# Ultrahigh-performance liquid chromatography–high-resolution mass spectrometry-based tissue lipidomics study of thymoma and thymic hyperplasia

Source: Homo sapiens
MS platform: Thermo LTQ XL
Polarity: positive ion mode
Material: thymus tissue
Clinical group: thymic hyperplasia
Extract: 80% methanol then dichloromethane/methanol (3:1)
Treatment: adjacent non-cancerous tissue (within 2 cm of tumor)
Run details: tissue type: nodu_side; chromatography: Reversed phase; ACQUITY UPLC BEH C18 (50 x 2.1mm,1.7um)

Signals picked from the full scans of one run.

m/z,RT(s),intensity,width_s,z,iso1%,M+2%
196.849,807,7.4e3,23,-,-,-
774.652,807,6.4e3,22,1,26,-
316.963,807,3.0e3,31,-,-,-
760.284,810,3.6e3,20,1,53,-
758.156,811,7.0e3,18,1,72,58
758.143,811,5.4e3,21,1,72,76
759.288,811,4.5e3,8,1,66,43
102.130,811,3.1e3,11,-,-,-
765.220,812,2.8e3,18,-,-,-
773.649,814,1.1e4,26,-,-,-
791.252,814,4.5e3,5,-,-,-
406.915,814,3.7e3,26,-,-,-
758.246,815,1.3e4,6,-,-,-
802.628,815,3.2e3,25,-,-,-
172.152,816,3.0e3,41,-,-,-
196.849,817,5.6e3,14,-,-,-
166.086,818,2.9e3,11,-,-,-
100.075,819,5.0e3,19,-,-,-
145.169,822,7.0e4,183,-,-,-
115.122,822,5.8e4,78,-,-,-
132.101,825,6.2e4,12,-,-,-
591.493,825,4.0e3,17,-,-,-
850.665,825,3.4e3,21,1,69,-
149.128,825,3.0e3,37,-,-,-
330.336,826,2.5e4,273,-,-,-
531.348,826,5.7e3,55,-,-,-
639.475,827,3.0e3,17,1,45,-
748.620,829,6.8e4,17,1,33,6
586.538,829,2.2e4,13,1,30,5
799.665,829,1.5e4,18,1,41,16
844.684,829,1.4e4,14,1,48,14
402.392,830,3.2e3,60,-,-,-
690.601,831,4.4e4,12,-,-,-
530.345,832,1.9e4,51,-,-,-
662.570,833,3.3e4,11,1,37,7
782.602,833,5.2e3,12,1,49,-
691.604,834,1.6e4,14,1,19,-
774.634,834,1.5e4,17,1,45,-
650.641,834,4.7e3,12,1,44,-
198.733,834,3.8e3,13,-,-,-
